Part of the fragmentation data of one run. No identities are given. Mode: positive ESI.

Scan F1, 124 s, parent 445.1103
**Big peaks (>30%)** 187.1955 233.0769
**Mid-size peaks (5-30%)** 110.0735 123.0844 183.0927 204.1507 234.0787 237.1149 245.0701 255.1093 265.1531 333.0878 399.1736
**Small peaks (<5%)** 237.1468

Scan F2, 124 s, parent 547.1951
**Big peaks (>30%)** 337.1044
**Mid-size peaks (5-30%)** 151.0309 233.0806 261.0472 273.0761 303.0925 337.0408 338.0658 338.1261 435.1103
**Small peaks (<5%)** 198.1419 302.9874 304.0458 339.1077 341.1163 343.1548 343.1943 374.0979

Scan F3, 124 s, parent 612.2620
**Big peaks (>30%)** 190.1410
**Mid-size peaks (5-30%)** 109.1021 172.1254 191.1436 241.1101 259.1857 264.0533 267.1542 268.0824 271.1147 299.0925 313.1888 337.1131 348.2498 387.0943 389.1135 445.0983 478.9799

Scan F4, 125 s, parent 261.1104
**Big peaks (>30%)** 146.0506 149.0643 214.1490 225.1587 241.1980 244.1549 259.2031
**Mid-size peaks (5-30%)** 160.0644 184.8709 213.9744

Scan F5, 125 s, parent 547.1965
**Big peaks (>30%)** 337.1027
**Mid-size peaks (5-30%)** 233.0805 265.1423 303.0917 304.0869 309.2235 337.0157 338.1014 338.2108 339.0912 339.1128 340.2365 357.2408 365.1246 426.1474 435.1259 513.0806
**Small peaks (<5%)** 386.1065

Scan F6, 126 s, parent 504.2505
**Big peaks (>30%)** 187.1821 188.1859 190.1421
**Mid-size peaks (5-30%)** 183.0569 187.1546 189.0574 233.0974 234.0733 267.1333 301.0956 337.0955 343.1742 345.2516 360.0953 375.1584 404.0757 421.7468 502.2838

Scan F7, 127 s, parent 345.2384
**Big peaks (>30%)** 345.2390
**Mid-size peaks (5-30%)** 105.0369 116.0865 139.0403 142.0913 149.0343 158.0824 159.1156 163.0786 164.0728 172.0636 199.0218 199.0985 213.0473 245.1210 252.1529 299.2342 343.1711

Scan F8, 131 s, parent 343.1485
**Big peaks (>30%)** 163.0734
**Mid-size peaks (5-30%)** 105.0287 105.0408 115.1434 143.1065 164.0460 171.0976 182.0639 183.1122 196.1050 255.1866 278.1059 299.0846 307.1346 321.1428 323.1533 325.1115 341.1759

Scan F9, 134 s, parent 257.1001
**Big peaks (>30%)** 89.0995 93.0709 193.1238 223.1384 228.0964 238.1707 239.1389
**Mid-size peaks (5-30%)** 163.0747 175.0667 177.1387 181.9726

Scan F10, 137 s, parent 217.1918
**Big peaks (>30%)** 217.1914
**Mid-size peaks (5-30%)** 105.0392 116.0709 123.0837 139.0789 142.1204 181.0849 195.0652 198.1290 199.0894 200.1604
**Small peaks (<5%)** 200.7859

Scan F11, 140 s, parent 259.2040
**Big peaks (>30%)** 100.0421 146.0462
**Mid-size peaks (5-30%)** 107.0832 118.0351 118.0543 168.1244 196.1624 212.0410 214.1265 223.1537 223.1857 240.1711 241.0640 241.1496 241.1854 242.1757 243.1222 244.1905

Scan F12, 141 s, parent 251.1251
**Big peaks (>30%)** 126.0892 163.0680 189.1174 206.0052 207.1555 234.1102 234.1763 239.9809

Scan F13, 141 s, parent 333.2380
**Big peaks (>30%)** 146.0385 149.0482 149.0636 241.2009 298.2144 316.1967 331.2272 333.2409
**Mid-size peaks (5-30%)** 150.0493 233.1048 245.0643 260.1001 293.1453 309.0635 315.0701 315.1236 321.0671 331.1022

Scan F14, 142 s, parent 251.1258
**Big peaks (>30%)** 251.1222
**Mid-size peaks (5-30%)** 192.0923 192.1375 225.2050 232.0894 233.1714 234.1411 234.1722 235.1504 235.1788
**Small peaks (<5%)** 200.9721 227.1544

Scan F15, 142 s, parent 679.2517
**Big peaks (>30%)** 337.1054 365.1374
**Mid-size peaks (5-30%)** 337.0491 338.0921 366.0872 366.1397 367.1432
**Small peaks (<5%)** 185.0377 201.1954 254.1200 255.1599 291.2281 321.1396 333.1246 336.9681 336.9998 337.9880 339.0990

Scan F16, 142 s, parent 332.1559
**Big peaks (>30%)** 149.0623
**Mid-size peaks (5-30%)** 100.0454 105.0321 128.0688 137.0526 139.0202 163.1066 171.1022 188.0592 194.1392 195.0545 219.0730 233.1197 268.1501 286.1681 315.2185 316.2065 332.1561

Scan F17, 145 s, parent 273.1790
**Big peaks (>30%)** 107.0392 166.0905 168.1428 170.0596 188.1084 191.1098 202.0128 219.1494 220.1537 222.1144 238.1074 239.1502 255.0868 255.1265 256.1569 271.1858 271.2887
**Mid-size peaks (5-30%)** 185.1233

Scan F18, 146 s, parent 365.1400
**Big peaks (>30%)** 365.1394
**Mid-size peaks (5-30%)** 100.0679 110.0664 116.0698 121.1010 141.0900 180.1664 191.0556 205.1373 209.0822 209.1213 225.0666 254.1476 293.1591 313.1191 346.1859 346.2342 363.2200

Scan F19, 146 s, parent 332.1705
**Big peaks (>30%)** 146.0342 146.0446 149.0593 332.1710
**Mid-size peaks (5-30%)** 105.0330 107.0473 108.0817 166.0690 185.0205 224.1191 224.7465 228.1536 241.1627 243.2108 256.1214 260.0780 279.2185 286.1390

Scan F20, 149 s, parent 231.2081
**Big peaks (>30%)** 231.2071
**Mid-size peaks (5-30%)** 86.0995 196.1738 214.1725
**Small peaks (<5%)** 103.1247 131.1008 172.1454 178.0959 213.0195 213.1182 214.0946 214.1126 215.1819 216.1827

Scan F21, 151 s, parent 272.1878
**Big peaks (>30%)** 142.1277 161.0676 173.0175 211.0896 226.1263 226.1597 229.2164 232.0562 247.1359 253.1551 253.2134 254.1398 270.1911
**Mid-size peaks (5-30%)** 227.1885 239.1104 239.1873 253.1845 256.1783

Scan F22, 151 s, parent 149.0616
**Big peaks (>30%)** 149.0612
**Mid-size peaks (5-30%)** 105.0032 105.0271 105.0403

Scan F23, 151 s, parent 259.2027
**Big peaks (>30%)** 259.2031
**Mid-size peaks (5-30%)** 84.0842 131.0885 144.1052 161.1299 224.1634
**Small peaks (<5%)** 98.1021 99.0639 145.0946 185.1650 203.0643 207.1346 213.2002 225.1166 225.1726 241.1015 241.1952 243.1840

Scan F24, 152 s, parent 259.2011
**Big peaks (>30%)** 259.2034
**Mid-size peaks (5-30%)** 98.0876 144.1051 145.1064 161.1247 198.1110 198.1365 213.2027 224.1718 241.1116 242.1572
**Small peaks (<5%)** 123.0726 139.0906 155.9990 159.0951 161.0996 185.1572 257.1548

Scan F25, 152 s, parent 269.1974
**Big peaks (>30%)** 269.1990
**Mid-size peaks (5-30%)** 107.0752 112.0428 112.0843 136.9908 181.0092 184.1268 193.0931 211.0318 212.1145 213.1972 229.2122 252.1737 258.1690
**Small peaks (<5%)** 113.9417

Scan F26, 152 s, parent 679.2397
**Big peaks (>30%)** 337.1107 365.1346 366.1414
**Mid-size peaks (5-30%)** 200.1739 224.1014 225.1334 259.0524 293.1461 305.1357 314.2138 337.0556 337.9984 338.0990 365.0727 366.0983 427.1484 445.1832 632.2358

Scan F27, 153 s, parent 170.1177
**Big peaks (>30%)** 170.1199
**Mid-size peaks (5-30%)** 97.1042 107.0781 125.0791 153.0789

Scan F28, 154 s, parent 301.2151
**Big peaks (>30%)** 114.0971 187.1055 301.2183
**Mid-size peaks (5-30%)** 109.0670 124.0872 128.0574 131.1066 142.0809 143.1143 166.0809 184.1606 233.1463 237.2017 244.2020 255.1954 256.2029 282.1534 285.2062

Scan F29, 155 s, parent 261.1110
**Big peaks (>30%)** 99.0393 100.0289 131.0842 141.0914 168.1381 175.0707 188.0807 197.1237 207.0998 215.0583

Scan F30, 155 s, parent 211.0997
**Big peaks (>30%)** 149.0606
**Mid-size peaks (5-30%)** 81.0321 193.0869

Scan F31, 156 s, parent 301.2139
**Big peaks (>30%)** 111.0806 112.0824 130.0829 153.0883 187.1055 192.1173 217.0867 236.1580 240.1813 243.1622 248.1709 266.0815 266.1662 282.2163 283.1944 285.1334 285.1996 285.2212

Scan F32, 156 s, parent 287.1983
**Big peaks (>30%)** 172.0640 287.1975
**Mid-size peaks (5-30%)** 84.0842 152.1078 155.0323 167.1214 172.0256 173.1697 174.0838 204.1196 223.1750 241.1701 244.1791 267.1330 270.1670 270.2133 285.1751 285.2031

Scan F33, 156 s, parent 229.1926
**Big peaks (>30%)** 131.1136 229.1941
**Mid-size peaks (5-30%)** 112.0849 116.1087 132.0991 149.0631 150.0650 155.0619 169.0892 170.0602 185.1135 186.1318 187.0984 188.1762 192.1243 204.9693 211.1948 212.1675

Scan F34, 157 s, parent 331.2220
**Big peaks (>30%)** 149.0624 329.2189 329.2454
**Mid-size peaks (5-30%)** 131.0414 131.0883 149.0068 149.0419 155.1193 177.0392 197.1158 207.1165 268.1255 269.2097 271.2093 272.2265 285.2090 314.1024 314.1571

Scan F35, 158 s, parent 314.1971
**Big peaks (>30%)** 149.0597
**Mid-size peaks (5-30%)** 105.0318 124.0588 127.1090 128.0733 139.0800 163.1139 256.1637 297.1250 312.1494 314.1950
**Small peaks (<5%)** 130.1243 150.0560 185.1241 196.1298 199.0471 209.0972 279.2070

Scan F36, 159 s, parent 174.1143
**Big peaks (>30%)** 157.0886 174.1134
**Mid-size peaks (5-30%)** 111.0703 129.0886 150.0183 156.1072 158.0606

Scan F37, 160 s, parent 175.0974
**Big peaks (>30%)** 157.0896 175.0993
**Mid-size peaks (5-30%)** 111.0412 111.0808 139.0803 157.0678
**Small peaks (<5%)** 93.9036 129.0898 139.0508 156.8143

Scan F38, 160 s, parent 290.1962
**Big peaks (>30%)** 290.1960
**Mid-size peaks (5-30%)** 105.0329 116.0734 163.1070 172.0727 174.0243 174.0783 191.0725 191.1001 198.1137 198.1474 216.1351 216.1607 240.1613 272.1494 272.1916 273.1280 288.1726

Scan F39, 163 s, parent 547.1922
**Big peaks (>30%)** 337.1060
**Mid-size peaks (5-30%)** 193.0224 199.1183 221.1010 241.0761 243.2056 249.0899 249.1196 262.0238 338.1086 340.0974 340.1344 344.1024 356.2652 359.2557 365.1350 404.1063 545.2728

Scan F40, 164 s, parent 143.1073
**Big peaks (>30%)** 97.1045 107.0888 125.0858 125.1004 143.1092
**Mid-size peaks (5-30%)** 97.0811 125.0556 126.0980 128.1181

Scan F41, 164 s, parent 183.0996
**Big peaks (>30%)** 183.0994
**Mid-size peaks (5-30%)** 155.1098 159.9617 167.1061

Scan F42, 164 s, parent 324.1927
**Big peaks (>30%)** 265.1534 324.1935
**Mid-size peaks (5-30%)** 137.0037 154.0554 247.1367 253.1524 265.1029 266.1602 267.1601 282.1789 306.1830
**Small peaks (<5%)** 113.0576 125.0937 144.1016 224.1282 239.1459 247.0887 307.1426

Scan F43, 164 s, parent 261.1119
**Big peaks (>30%)** 117.0863 137.0646 161.0975 191.1114 201.0197 219.0316 224.1030 227.1235 243.1496 245.1405 259.1572
**Mid-size peaks (5-30%)** 121.0938 170.1488 171.0311 203.0326 209.1690 241.1639 244.1749

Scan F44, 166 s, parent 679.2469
**Big peaks (>30%)** 337.1096 365.1351
**Mid-size peaks (5-30%)** 337.0375 338.1113 366.1086 366.1477 368.1683
**Small peaks (<5%)** 91.0588 183.0734 226.1111 230.1661 250.1419 307.1326 311.1551 339.1325 367.1460 397.2184 404.1335

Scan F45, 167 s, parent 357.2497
**Big peaks (>30%)** 357.2513
**Mid-size peaks (5-30%)** 103.1254 110.0622 112.0880 118.0847 207.1493 229.0826 230.1230 240.1575 355.2346 355.2704
**Small peaks (<5%)** 82.0745 163.0751 188.1306 280.1107 340.2630 341.2130 355.1783

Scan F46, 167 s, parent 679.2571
**Big peaks (>30%)** 337.1049 365.1351
**Mid-size peaks (5-30%)** 98.1001 227.1097 338.1054 366.1434
**Small peaks (<5%)** 219.0940 223.0773 307.1080 337.0284 345.1601 366.0904 381.2139 409.0954 421.0407 450.2231 458.2271 515.1621

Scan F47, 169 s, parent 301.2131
**Big peaks (>30%)** 109.0990 125.1054 129.9727 133.1048 143.1071 181.0916 182.1559 185.0916 216.1326 223.1731 229.8115 237.0367 250.0714 256.1293 256.1499 267.1656 283.1511 284.1518

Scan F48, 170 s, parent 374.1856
**Big peaks (>30%)** 101.0467 105.0751 108.0504 128.0703 130.0089 131.1188 179.1053 214.1391 237.1942 240.1239 258.1403 283.1968 292.1592 338.1695 340.1644 356.1807 357.2293 372.2514

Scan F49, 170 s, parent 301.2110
**Big peaks (>30%)** 130.0469 240.1503 256.1572 301.2142
**Mid-size peaks (5-30%)** 84.0274 173.1267 187.1350 198.0243 211.1420 237.1382 239.2017 241.1586 242.1790 247.1795 254.1303 256.2196 282.1839 284.1519

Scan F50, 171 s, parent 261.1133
**Big peaks (>30%)** 261.1116
**Mid-size peaks (5-30%)** 105.0387 166.1533 168.0657 188.1195 197.1208 207.0988 207.1418 214.1433 215.0843 215.1236 241.1980 243.1393 244.1509 259.2022
**Small peaks (<5%)** 189.1117 207.0453 219.0676

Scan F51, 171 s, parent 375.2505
**Big peaks (>30%)** 375.2506
**Mid-size peaks (5-30%)** 149.0764 161.1071 173.1250 188.1252 202.1381 213.1645 228.1328 240.1967 265.1808 273.2203 283.1956 292.1559 299.1403 330.2283 337.2127 357.2328 373.2106

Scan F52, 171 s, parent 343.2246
**Big peaks (>30%)** 105.0372 163.0751
**Mid-size peaks (5-30%)** 103.1167 121.0850 130.0644 164.0779 181.0539 197.0025 239.1316 243.1434 265.2334 269.1579 273.0950 275.0852 325.2018 325.2375 326.2334 341.1857

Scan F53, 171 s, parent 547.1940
**Big peaks (>30%)** 337.0976
**Mid-size peaks (5-30%)** 89.0616 134.0901 145.0662 175.1033 177.0904 177.1148 201.0922 225.1044 233.0747 249.1116 302.1447 318.1329 334.1219 338.1181 365.1371 366.1360 421.1507

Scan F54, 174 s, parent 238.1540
**Big peaks (>30%)** 95.0597 105.0297 111.1168 124.0788 129.0556 132.0462 157.0498 160.0936 163.0634 164.0863 179.1560 193.0803 195.0451 202.1438 219.0466 220.1989 221.1008 221.1293

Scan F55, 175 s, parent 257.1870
**Big peaks (>30%)** 213.2007 239.1783 257.1877
**Mid-size peaks (5-30%)** 95.0875 98.0987 124.0809 150.0948 166.1194 170.1547 171.1517 184.1283 184.1443 187.0807 192.1411 198.0899 214.1956 239.1385 240.1935

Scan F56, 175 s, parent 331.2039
**Big peaks (>30%)** 149.0638 331.2051
**Mid-size peaks (5-30%)** 84.0746 149.0372 191.1011 198.0774 209.1000 227.1294 229.1562 229.1942 287.1202 295.1537 295.1905 296.2122 311.2824 312.2188 313.1892 329.2068

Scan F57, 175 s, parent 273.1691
**Big peaks (>30%)** 273.1691
**Mid-size peaks (5-30%)** 91.0590 99.0767 109.0705 142.0917 170.1192 175.1131 200.1308 226.1579 234.1888 235.1430 236.1287 239.1862 244.1878 250.1381 254.0474 254.1416 256.1128

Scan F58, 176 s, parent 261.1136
**Big peaks (>30%)** 261.1114
**Mid-size peaks (5-30%)** 97.0986 98.0504 127.1142 136.0906 179.1096 180.0517 189.1218 197.0593 197.0996 197.1119 197.1357 209.1546 215.1343 225.1098 227.1633 228.1733 243.1217

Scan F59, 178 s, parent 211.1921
**Big peaks (>30%)** 105.0336 112.0902 149.0539
**Mid-size peaks (5-30%)** 105.0698 112.0668 121.0734 143.9948 149.1689 150.0727 166.0835 167.0907 173.1205 185.0774 192.1339

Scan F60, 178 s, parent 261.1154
**Big peaks (>30%)** 261.1120
**Mid-size peaks (5-30%)** 109.0899 111.0449 123.0805 133.1069 143.0915 179.1036 181.0582 189.0948 197.0904 197.1192 201.0978 225.1124 243.1098 243.1290 244.1361 247.1032 252.1207

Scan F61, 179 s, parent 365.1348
**Big peaks (>30%)** 365.1306
**Mid-size peaks (5-30%)** 163.0794 167.0657 203.1049 327.1473 328.1660 345.2419 363.3144
**Small peaks (<5%)** 93.0662 137.0428 137.0612 154.9874 187.0544 224.0937 269.1505 281.1922 299.1063 306.2024

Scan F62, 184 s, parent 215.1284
**Big peaks (>30%)** 107.0912 109.1068 135.0624 156.1788 169.1138 170.1888 171.0431 197.0654 197.1105 198.1225
**Mid-size peaks (5-30%)** 93.0673 111.0740 152.1189 171.1891 172.1180 180.1777 192.1846 213.1743

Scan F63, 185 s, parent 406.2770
**Big peaks (>30%)** 346.2623 406.2749
**Mid-size peaks (5-30%)** 100.0798 107.0888 170.1186 173.1040 174.1567 184.1063 189.0922 233.0747 240.1355 246.1055 254.2121 272.2231 278.1534 296.1826 388.2755 391.1535

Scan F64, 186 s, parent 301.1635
**Big peaks (>30%)** 209.0430 227.0584 263.0520 263.0862 283.2495 299.2362 301.1633
**Mid-size peaks (5-30%)** 86.0963 99.0476 121.0958 128.0677 171.0681 171.1053 256.1847 266.2069 283.1501 283.2008 299.1516

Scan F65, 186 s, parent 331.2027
**Big peaks (>30%)** 149.0650 254.2098 272.2209 331.1989
**Mid-size peaks (5-30%)** 102.0571 155.0853 160.0784 167.0921 180.1467 194.0984 209.1622 220.1687 240.1873 276.1866 285.1826 296.2131 313.1726 315.1015

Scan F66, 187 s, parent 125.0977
**Big peaks (>30%)** 125.0983
**Mid-size peaks (5-30%)** 97.0999 107.0854
**Small peaks (<5%)** 79.0431

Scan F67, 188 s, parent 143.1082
**Big peaks (>30%)** 97.1004 125.0991 143.1098
**Mid-size peaks (5-30%)** 107.1057 126.0852

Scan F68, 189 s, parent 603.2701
**Big peaks (>30%)** 365.1458 415.1562
**Mid-size peaks (5-30%)** 154.1124 165.0923 179.0904 181.0248 181.0550 208.1297 235.0986 246.0792 251.1682 255.0909 258.9289 263.0735 264.0745 276.0358 337.1102 340.2092

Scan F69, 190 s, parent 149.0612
**Big peaks (>30%)** 105.0339 105.0717
**Mid-size peaks (5-30%)** 131.0816 131.9842

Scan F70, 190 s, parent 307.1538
**Big peaks (>30%)** 307.1497
**Mid-size peaks (5-30%)** 99.0434 103.1250 162.0812 163.0627 174.9785 181.0893 184.1222 200.1026 203.1419 206.1186 244.0828 249.1990 267.0985 271.1670 271.1885 289.1733 290.1820

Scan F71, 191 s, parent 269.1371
**Big peaks (>30%)** 269.1380
**Mid-size peaks (5-30%)** 252.1418 254.2137 267.1208 267.2036
**Small peaks (<5%)** 121.0622 163.0760 163.1090 167.0628 194.0786 195.1264 208.1122 209.1059 211.1409 247.0577 249.2012 250.2150 251.1275

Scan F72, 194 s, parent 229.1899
**Big peaks (>30%)** 127.1110 131.1165 211.0802 213.0983 229.1891
**Mid-size peaks (5-30%)** 85.0471 98.0918 121.1056 124.0893 133.0936 149.0625 152.1084 160.0192 164.1071 172.0895 186.1593 211.1703 212.1033

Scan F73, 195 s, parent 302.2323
**Big peaks (>30%)** 242.2169 302.2340
**Mid-size peaks (5-30%)** 95.0935 107.0934 133.0887 143.1149 145.0983 149.0997 155.1029 158.0893 164.1107 172.1339 187.0768 187.1393 189.0925 249.1762 285.1626 286.1998

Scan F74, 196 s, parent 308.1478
**Big peaks (>30%)** 291.1838 306.2114 308.1476
**Mid-size peaks (5-30%)** 121.0721 123.0646 139.0906 145.0952 174.0886 210.1880 219.0983 220.1342 221.1964 227.1379 233.1626 291.2064 292.1838 293.1167 293.2141

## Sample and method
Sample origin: Homo sapiens
MS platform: maXis
Study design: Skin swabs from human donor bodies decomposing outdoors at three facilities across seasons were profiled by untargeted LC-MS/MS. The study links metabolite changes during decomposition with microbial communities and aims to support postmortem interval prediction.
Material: skin swab
Clinical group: deceased
Method: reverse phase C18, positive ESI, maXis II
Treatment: decomposition of donor body outdoors
Extract: 80% methanol
Project: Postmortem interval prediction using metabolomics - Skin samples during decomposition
